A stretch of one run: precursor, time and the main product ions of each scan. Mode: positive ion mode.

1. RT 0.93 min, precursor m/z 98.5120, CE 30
peaks:
- {mz: 56.965, I: 497}
- {mz: 71.049, I: 923}
- {mz: 77.999, I: 999}
- {mz: 80.974, I: 634}
- {mz: 87.004, I: 875}

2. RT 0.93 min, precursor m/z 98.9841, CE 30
peaks:
- {mz: 43.018, I: 7}
- {mz: 71.049, I: 14}
- {mz: 72.044, I: 5}
- {mz: 77.999, I: 7}
- {mz: 80.974, I: 8}
- {mz: 87.004, I: 5}
- {mz: 88.004, I: 10}
- {mz: 98.984, I: 999}

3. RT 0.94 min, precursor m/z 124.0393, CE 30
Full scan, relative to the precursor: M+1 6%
peaks:
- {mz: 80.049, I: 6}
- {mz: 124.039, I: 999}

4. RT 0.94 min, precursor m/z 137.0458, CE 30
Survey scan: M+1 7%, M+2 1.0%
peaks:
- {mz: 137.018, I: 7}
- {mz: 137.046, I: 999}
- {mz: 137.068, I: 7}
- {mz: 137.073, I: 7}
- {mz: 137.106, I: 7}

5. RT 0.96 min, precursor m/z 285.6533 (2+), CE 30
peaks:
- {mz: 70.029, I: 37}
- {mz: 70.065, I: 999}
- {mz: 84.081, I: 26}
- {mz: 110.071, I: 38}
- {mz: 111.968, I: 26}
- {mz: 112.087, I: 36}
- {mz: 115.086, I: 27}
- {mz: 116.071, I: 54}
- {mz: 127.087, I: 569}
- {mz: 128.090, I: 32}
- {mz: 129.102, I: 25}
- {mz: 152.057, I: 26}
- {mz: 155.081, I: 180}
- {mz: 157.096, I: 25}
- {mz: 175.119, I: 68}
- {mz: 179.995, I: 30}
- {mz: 227.103, I: 34}
- {mz: 255.145, I: 118}
- {mz: 257.141, I: 58}
- {mz: 269.124, I: 44}
- {mz: 272.170, I: 53}
- {mz: 312.168, I: 34}
- {mz: 329.193, I: 146}
- {mz: 398.217, I: 26}
- {mz: 399.203, I: 44}
- {mz: 416.225, I: 659}
- {mz: 417.226, I: 105}
- {mz: 426.211, I: 46}

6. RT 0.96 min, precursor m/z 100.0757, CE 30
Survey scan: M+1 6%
peaks:
- {mz: 100.040, I: 13}
- {mz: 100.076, I: 999}

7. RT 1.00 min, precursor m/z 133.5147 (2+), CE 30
peaks:
- {mz: 55.029, I: 85}
- {mz: 57.034, I: 75}
- {mz: 69.034, I: 63}
- {mz: 69.070, I: 101}
- {mz: 70.065, I: 153}
- {mz: 73.028, I: 58}
- {mz: 74.024, I: 999}
- {mz: 84.044, I: 815}
- {mz: 85.047, I: 71}
- {mz: 86.096, I: 73}
- {mz: 87.055, I: 332}
- {mz: 87.100, I: 188}
- {mz: 88.039, I: 958}
- {mz: 88.076, I: 448}
- {mz: 97.029, I: 147}
- {mz: 108.009, I: 95}
- {mz: 113.001, I: 259}
- {mz: 113.964, I: 792}
- {mz: 116.034, I: 381}
- {mz: 116.070, I: 269}
- {mz: 122.007, I: 834}
- {mz: 122.508, I: 88}
- {mz: 131.012, I: 185}
- {mz: 131.974, I: 90}
- {mz: 133.515, I: 61}
- {mz: 139.979, I: 210}
- {mz: 155.974, I: 212}
- {mz: 197.001, I: 104}

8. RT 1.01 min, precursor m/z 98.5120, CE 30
peaks:
- {mz: 43.018, I: 300}
- {mz: 56.965, I: 331}
- {mz: 69.033, I: 277}
- {mz: 70.065, I: 449}
- {mz: 71.049, I: 709}
- {mz: 77.999, I: 721}
- {mz: 80.973, I: 296}
- {mz: 87.004, I: 999}

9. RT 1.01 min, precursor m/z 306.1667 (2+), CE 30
peaks:
- {mz: 70.065, I: 999}
- {mz: 72.081, I: 90}
- {mz: 84.044, I: 114}
- {mz: 84.081, I: 62}
- {mz: 86.097, I: 47}
- {mz: 101.071, I: 209}
- {mz: 115.087, I: 55}
- {mz: 127.087, I: 721}
- {mz: 136.076, I: 120}
- {mz: 155.081, I: 290}
- {mz: 159.112, I: 47}
- {mz: 172.108, I: 64}
- {mz: 175.119, I: 172}
- {mz: 193.098, I: 55}
- {mz: 226.119, I: 43}
- {mz: 241.952, I: 60}
- {mz: 255.145, I: 90}
- {mz: 269.141, I: 67}
- {mz: 272.173, I: 67}
- {mz: 277.655, I: 134}
- {mz: 312.167, I: 54}
- {mz: 329.193, I: 402}
- {mz: 330.197, I: 56}
- {mz: 439.240, I: 78}
- {mz: 440.226, I: 295}
- {mz: 441.229, I: 59}
- {mz: 457.252, I: 463}
- {mz: 458.254, I: 87}

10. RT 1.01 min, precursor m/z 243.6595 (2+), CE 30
peaks:
- {mz: 69.070, I: 63}
- {mz: 70.065, I: 235}
- {mz: 72.081, I: 28}
- {mz: 84.044, I: 49}
- {mz: 84.081, I: 126}
- {mz: 86.060, I: 27}
- {mz: 86.096, I: 999}
- {mz: 87.100, I: 47}
- {mz: 101.107, I: 30}
- {mz: 116.070, I: 35}
- {mz: 129.102, I: 107}
- {mz: 130.086, I: 71}
- {mz: 131.118, I: 95}
- {mz: 132.065, I: 99}
- {mz: 147.076, I: 21}
- {mz: 147.113, I: 130}
- {mz: 180.112, I: 25}
- {mz: 181.097, I: 64}
- {mz: 201.956, I: 50}
- {mz: 208.110, I: 64}
- {mz: 209.091, I: 35}
- {mz: 219.966, I: 35}
- {mz: 225.087, I: 29}
- {mz: 225.124, I: 22}
- {mz: 226.154, I: 36}
- {mz: 354.214, I: 93}
- {mz: 355.197, I: 154}
- {mz: 356.201, I: 34}

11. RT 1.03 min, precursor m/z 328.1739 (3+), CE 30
peaks:
- {mz: 115.087, I: 258}
- {mz: 127.087, I: 407}
- {mz: 129.102, I: 375}
- {mz: 136.075, I: 213}
- {mz: 141.102, I: 175}
- {mz: 145.061, I: 118}
- {mz: 155.081, I: 235}
- {mz: 158.093, I: 148}
- {mz: 175.119, I: 475}
- {mz: 226.119, I: 157}
- {mz: 255.145, I: 288}
- {mz: 256.148, I: 121}
- {mz: 269.142, I: 180}
- {mz: 272.173, I: 216}
- {mz: 301.114, I: 138}
- {mz: 310.116, I: 163}
- {mz: 312.167, I: 155}
- {mz: 330.196, I: 136}
- {mz: 372.188, I: 120}
- {mz: 411.199, I: 186}
- {mz: 414.234, I: 245}
- {mz: 429.209, I: 976}
- {mz: 430.212, I: 206}
- {mz: 440.226, I: 999}
- {mz: 441.231, I: 173}
- {mz: 457.251, I: 295}
- {mz: 511.286, I: 178}
- {mz: 543.289, I: 264}

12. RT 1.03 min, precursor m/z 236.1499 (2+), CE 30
peaks:
- {mz: 60.044, I: 39}
- {mz: 70.065, I: 951}
- {mz: 71.069, I: 29}
- {mz: 72.081, I: 223}
- {mz: 84.044, I: 395}
- {mz: 84.081, I: 351}
- {mz: 86.097, I: 113}
- {mz: 100.592, I: 39}
- {mz: 101.071, I: 33}
- {mz: 101.107, I: 100}
- {mz: 102.055, I: 36}
- {mz: 110.071, I: 35}
- {mz: 115.087, I: 117}
- {mz: 129.102, I: 999}
- {mz: 130.050, I: 392}
- {mz: 130.106, I: 60}
- {mz: 140.605, I: 75}
- {mz: 147.077, I: 102}
- {mz: 156.076, I: 49}
- {mz: 181.134, I: 127}
- {mz: 183.149, I: 99}
- {mz: 210.160, I: 91}
- {mz: 211.143, I: 43}
- {mz: 218.139, I: 98}
- {mz: 227.103, I: 180}
- {mz: 228.171, I: 131}
- {mz: 244.130, I: 81}
- {mz: 244.166, I: 45}

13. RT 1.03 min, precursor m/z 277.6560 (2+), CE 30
peaks:
- {mz: 70.065, I: 999}
- {mz: 71.068, I: 32}
- {mz: 86.097, I: 25}
- {mz: 112.087, I: 23}
- {mz: 127.087, I: 629}
- {mz: 128.090, I: 24}
- {mz: 141.102, I: 57}
- {mz: 155.082, I: 245}
- {mz: 158.093, I: 24}
- {mz: 169.096, I: 20}
- {mz: 175.119, I: 99}
- {mz: 249.145, I: 97}
- {mz: 249.647, I: 27}
- {mz: 255.145, I: 138}
- {mz: 272.172, I: 46}
- {mz: 312.167, I: 69}
- {mz: 329.193, I: 217}
- {mz: 330.196, I: 32}
- {mz: 383.204, I: 75}
- {mz: 400.231, I: 708}
- {mz: 401.233, I: 123}
- {mz: 410.216, I: 25}

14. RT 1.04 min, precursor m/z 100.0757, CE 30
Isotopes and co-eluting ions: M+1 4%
peaks:
- {mz: 100.040, I: 13}
- {mz: 100.076, I: 999}

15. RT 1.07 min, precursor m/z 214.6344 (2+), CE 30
peaks:
- {mz: 55.054, I: 50}
- {mz: 70.065, I: 86}
- {mz: 72.081, I: 999}
- {mz: 73.084, I: 35}
- {mz: 86.097, I: 22}
- {mz: 116.071, I: 23}
- {mz: 127.087, I: 64}
- {mz: 129.102, I: 38}
- {mz: 152.070, I: 23}
- {mz: 155.081, I: 38}
- {mz: 157.096, I: 24}
- {mz: 158.092, I: 20}
- {mz: 175.119, I: 194}
- {mz: 255.145, I: 29}
- {mz: 272.172, I: 89}
- {mz: 312.167, I: 50}
- {mz: 329.193, I: 330}
- {mz: 330.196, I: 45}

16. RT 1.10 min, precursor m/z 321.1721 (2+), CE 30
peaks:
- {mz: 70.065, I: 999}
- {mz: 71.069, I: 39}
- {mz: 72.081, I: 73}
- {mz: 117.066, I: 171}
- {mz: 127.087, I: 156}
- {mz: 141.102, I: 153}
- {mz: 145.061, I: 133}
- {mz: 155.082, I: 100}
- {mz: 169.097, I: 70}
- {mz: 175.119, I: 82}
- {mz: 226.119, I: 32}
- {mz: 242.113, I: 52}
- {mz: 249.145, I: 454}
- {mz: 249.646, I: 116}
- {mz: 255.146, I: 72}
- {mz: 272.172, I: 43}
- {mz: 312.166, I: 63}
- {mz: 329.193, I: 379}
- {mz: 330.196, I: 51}
- {mz: 383.202, I: 44}
- {mz: 400.230, I: 806}
- {mz: 401.233, I: 145}
- {mz: 414.236, I: 31}
- {mz: 416.226, I: 23}
- {mz: 497.283, I: 197}
- {mz: 498.287, I: 53}
- {mz: 542.295, I: 22}
- {mz: 554.304, I: 38}

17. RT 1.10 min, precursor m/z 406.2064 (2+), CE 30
peaks:
- {mz: 86.060, I: 211}
- {mz: 131.082, I: 34}
- {mz: 137.046, I: 354}
- {mz: 143.082, I: 33}
- {mz: 155.082, I: 49}
- {mz: 166.054, I: 51}
- {mz: 171.076, I: 94}
- {mz: 187.108, I: 999}
- {mz: 188.112, I: 64}
- {mz: 197.104, I: 148}
- {mz: 214.130, I: 112}
- {mz: 242.114, I: 46}
- {mz: 244.129, I: 108}
- {mz: 270.648, I: 68}
- {mz: 284.646, I: 68}
- {mz: 299.160, I: 35}
- {mz: 304.150, I: 35}
- {mz: 313.155, I: 41}
- {mz: 357.177, I: 153}
- {mz: 384.195, I: 53}
- {mz: 427.241, I: 398}
- {mz: 428.245, I: 63}
- {mz: 455.236, I: 336}
- {mz: 456.240, I: 60}
- {mz: 597.311, I: 430}
- {mz: 598.313, I: 115}
- {mz: 625.305, I: 742}
- {mz: 626.307, I: 175}

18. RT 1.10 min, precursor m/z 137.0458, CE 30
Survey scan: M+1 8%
peaks:
- {mz: 121.065, I: 33}
- {mz: 137.046, I: 999}

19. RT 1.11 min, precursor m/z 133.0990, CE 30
peaks:
- {mz: 70.073, I: 30}
- {mz: 86.096, I: 409}
- {mz: 87.100, I: 999}

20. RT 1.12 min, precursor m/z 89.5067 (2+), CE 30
peaks:
- {mz: 42.034, I: 103}
- {mz: 44.050, I: 683}
- {mz: 68.994, I: 43}
- {mz: 72.044, I: 23}
- {mz: 77.999, I: 879}
- {mz: 78.500, I: 43}
- {mz: 82.997, I: 38}
- {mz: 86.506, I: 24}
- {mz: 87.004, I: 999}
- {mz: 87.505, I: 46}
- {mz: 89.507, I: 72}
- {mz: 96.009, I: 22}
- {mz: 98.512, I: 64}
- {mz: 113.964, I: 362}
- {mz: 131.974, I: 92}

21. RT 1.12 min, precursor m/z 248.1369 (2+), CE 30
peaks:
- {mz: 61.028, I: 353}
- {mz: 70.065, I: 171}
- {mz: 72.081, I: 139}
- {mz: 73.028, I: 178}
- {mz: 84.044, I: 107}
- {mz: 84.081, I: 207}
- {mz: 85.028, I: 438}
- {mz: 86.096, I: 900}
- {mz: 91.039, I: 487}
- {mz: 97.028, I: 178}
- {mz: 99.092, I: 101}
- {mz: 100.076, I: 420}
- {mz: 102.055, I: 151}
- {mz: 120.081, I: 99}
- {mz: 127.039, I: 105}
- {mz: 128.071, I: 102}
- {mz: 129.102, I: 250}
- {mz: 130.050, I: 249}
- {mz: 136.076, I: 125}
- {mz: 143.118, I: 185}
- {mz: 145.097, I: 291}
- {mz: 166.050, I: 103}
- {mz: 184.113, I: 122}
- {mz: 185.092, I: 135}
- {mz: 189.123, I: 187}
- {mz: 202.119, I: 300}
- {mz: 230.139, I: 999}
- {mz: 333.213, I: 127}

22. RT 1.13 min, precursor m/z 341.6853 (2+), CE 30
peaks:
- {mz: 101.071, I: 403}
- {mz: 115.087, I: 253}
- {mz: 127.087, I: 391}
- {mz: 129.066, I: 248}
- {mz: 155.081, I: 272}
- {mz: 175.119, I: 186}
- {mz: 198.124, I: 100}
- {mz: 226.118, I: 245}
- {mz: 244.165, I: 82}
- {mz: 255.145, I: 102}
- {mz: 269.142, I: 285}
- {mz: 269.644, I: 64}
- {mz: 272.171, I: 101}
- {mz: 277.656, I: 751}
- {mz: 278.157, I: 208}
- {mz: 283.140, I: 64}
- {mz: 306.166, I: 79}
- {mz: 312.168, I: 78}
- {mz: 329.193, I: 999}
- {mz: 330.196, I: 127}
- {mz: 439.241, I: 180}
- {mz: 440.226, I: 423}
- {mz: 441.228, I: 86}
- {mz: 457.252, I: 991}
- {mz: 458.255, I: 223}
- {mz: 554.305, I: 382}
- {mz: 555.308, I: 106}
- {mz: 611.326, I: 161}

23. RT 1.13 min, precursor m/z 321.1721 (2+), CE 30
peaks:
- {mz: 70.065, I: 999}
- {mz: 71.068, I: 52}
- {mz: 72.081, I: 257}
- {mz: 117.066, I: 169}
- {mz: 127.087, I: 182}
- {mz: 141.102, I: 157}
- {mz: 145.061, I: 165}
- {mz: 155.082, I: 99}
- {mz: 166.053, I: 38}
- {mz: 169.097, I: 71}
- {mz: 175.118, I: 75}
- {mz: 226.119, I: 33}
- {mz: 242.113, I: 37}
- {mz: 244.166, I: 40}
- {mz: 249.145, I: 409}
- {mz: 249.647, I: 102}
- {mz: 255.145, I: 70}
- {mz: 272.172, I: 38}
- {mz: 312.166, I: 53}
- {mz: 329.193, I: 353}
- {mz: 330.196, I: 71}
- {mz: 383.202, I: 43}
- {mz: 400.230, I: 778}
- {mz: 401.233, I: 146}
- {mz: 414.235, I: 91}
- {mz: 497.284, I: 198}
- {mz: 498.287, I: 61}
- {mz: 542.295, I: 67}

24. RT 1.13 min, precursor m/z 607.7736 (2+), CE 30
peaks:
- {mz: 145.061, I: 26}
- {mz: 155.081, I: 25}
- {mz: 189.087, I: 999}
- {mz: 190.091, I: 59}
- {mz: 226.119, I: 36}
- {mz: 260.124, I: 36}
- {mz: 276.117, I: 50}
- {mz: 315.130, I: 35}
- {mz: 529.237, I: 44}
- {mz: 657.294, I: 66}
- {mz: 714.318, I: 120}
- {mz: 715.320, I: 29}
- {mz: 757.354, I: 42}
- {mz: 785.353, I: 42}
- {mz: 854.413, I: 91}
- {mz: 855.417, I: 30}
- {mz: 882.406, I: 72}
- {mz: 911.434, I: 34}
- {mz: 939.429, I: 79}
- {mz: 940.431, I: 25}
- {mz: 980.459, I: 31}
- {mz: 981.445, I: 36}
- {mz: 998.466, I: 279}
- {mz: 999.472, I: 114}
- {mz: 1008.455, I: 74}
- {mz: 1009.453, I: 28}
- {mz: 1026.459, I: 149}
- {mz: 1027.452, I: 70}

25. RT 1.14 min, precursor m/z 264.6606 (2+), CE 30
peaks:
- {mz: 70.065, I: 198}
- {mz: 72.081, I: 472}
- {mz: 84.081, I: 85}
- {mz: 86.097, I: 28}
- {mz: 101.071, I: 58}
- {mz: 101.107, I: 23}
- {mz: 127.087, I: 60}
- {mz: 129.067, I: 28}
- {mz: 129.102, I: 999}
- {mz: 130.087, I: 24}
- {mz: 130.106, I: 49}
- {mz: 147.113, I: 76}
- {mz: 155.082, I: 52}
- {mz: 157.097, I: 115}
- {mz: 200.128, I: 52}
- {mz: 201.123, I: 24}
- {mz: 218.139, I: 23}
- {mz: 226.155, I: 72}
- {mz: 228.122, I: 31}
- {mz: 244.166, I: 292}
- {mz: 245.170, I: 29}
- {mz: 246.133, I: 43}
- {mz: 301.187, I: 240}
- {mz: 302.190, I: 22}
- {mz: 372.224, I: 265}
- {mz: 373.226, I: 48}
- {mz: 400.255, I: 22}

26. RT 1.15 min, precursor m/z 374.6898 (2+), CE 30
peaks:
- {mz: 84.081, I: 179}
- {mz: 86.096, I: 999}
- {mz: 102.055, I: 66}
- {mz: 129.102, I: 283}
- {mz: 130.086, I: 82}
- {mz: 133.061, I: 55}
- {mz: 142.123, I: 71}
- {mz: 147.113, I: 175}
- {mz: 187.144, I: 118}
- {mz: 197.129, I: 37}
- {mz: 201.123, I: 50}
- {mz: 203.102, I: 60}
- {mz: 213.088, I: 38}
- {mz: 215.139, I: 80}
- {mz: 231.097, I: 116}
- {mz: 240.135, I: 49}
- {mz: 241.081, I: 60}
- {mz: 258.144, I: 167}
- {mz: 259.093, I: 58}
- {mz: 260.196, I: 51}
- {mz: 276.155, I: 128}
- {mz: 360.141, I: 64}
- {mz: 387.187, I: 136}
- {mz: 405.199, I: 51}
- {mz: 516.228, I: 79}
- {mz: 534.240, I: 69}
- {mz: 635.288, I: 199}
- {mz: 636.292, I: 54}

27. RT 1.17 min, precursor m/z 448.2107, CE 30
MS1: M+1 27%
peaks:
- {mz: 86.096, I: 156}
- {mz: 132.102, I: 40}
- {mz: 188.037, I: 132}
- {mz: 204.032, I: 28}
- {mz: 226.113, I: 193}
- {mz: 227.116, I: 221}
- {mz: 255.115, I: 26}
- {mz: 271.110, I: 200}
- {mz: 289.121, I: 136}
- {mz: 299.104, I: 199}
- {mz: 317.116, I: 999}
- {mz: 318.119, I: 72}

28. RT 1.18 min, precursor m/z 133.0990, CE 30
peaks:
- {mz: 86.096, I: 380}
- {mz: 87.100, I: 999}

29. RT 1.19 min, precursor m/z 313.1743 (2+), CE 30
peaks:
- {mz: 70.065, I: 999}
- {mz: 71.068, I: 31}
- {mz: 72.081, I: 22}
- {mz: 86.096, I: 39}
- {mz: 101.071, I: 99}
- {mz: 115.087, I: 23}
- {mz: 127.086, I: 203}
- {mz: 129.066, I: 119}
- {mz: 132.102, I: 29}
- {mz: 141.102, I: 158}
- {mz: 155.081, I: 128}
- {mz: 169.097, I: 68}
- {mz: 175.119, I: 77}
- {mz: 226.118, I: 72}
- {mz: 249.145, I: 450}
- {mz: 249.646, I: 101}
- {mz: 255.145, I: 65}
- {mz: 272.172, I: 38}
- {mz: 277.656, I: 28}
- {mz: 329.193, I: 368}
- {mz: 330.195, I: 48}
- {mz: 383.204, I: 50}
- {mz: 400.230, I: 854}
- {mz: 401.233, I: 150}
- {mz: 497.283, I: 149}
- {mz: 498.285, I: 36}
- {mz: 554.304, I: 79}
- {mz: 555.307, I: 22}

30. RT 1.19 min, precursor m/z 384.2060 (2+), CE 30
peaks:
- {mz: 84.081, I: 117}
- {mz: 86.060, I: 942}
- {mz: 101.071, I: 754}
- {mz: 127.087, I: 65}
- {mz: 129.066, I: 315}
- {mz: 129.102, I: 118}
- {mz: 143.082, I: 295}
- {mz: 147.113, I: 80}
- {mz: 155.081, I: 80}
- {mz: 156.077, I: 109}
- {mz: 171.076, I: 335}
- {mz: 235.142, I: 200}
- {mz: 244.166, I: 164}
- {mz: 301.187, I: 288}
- {mz: 320.177, I: 999}
- {mz: 320.678, I: 299}
- {mz: 372.225, I: 99}
- {mz: 384.205, I: 78}
- {mz: 396.188, I: 209}
- {mz: 453.257, I: 81}
- {mz: 469.277, I: 516}
- {mz: 470.278, I: 99}
- {mz: 481.252, I: 216}
- {mz: 482.254, I: 87}
- {mz: 526.298, I: 660}
- {mz: 527.300, I: 151}
- {mz: 639.345, I: 468}
- {mz: 640.348, I: 125}

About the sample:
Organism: Lacticaseibacillus casei
Instrument: Thermo Orbitrap Exploris 120
Run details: treatment: hydrogen peroxide oxidative stress; medium: MRS; material: bacterial cells; method: positive ion mode, reversed phase; genotype: wild type; dose: 1.5 mM; time: 2 hours
Study: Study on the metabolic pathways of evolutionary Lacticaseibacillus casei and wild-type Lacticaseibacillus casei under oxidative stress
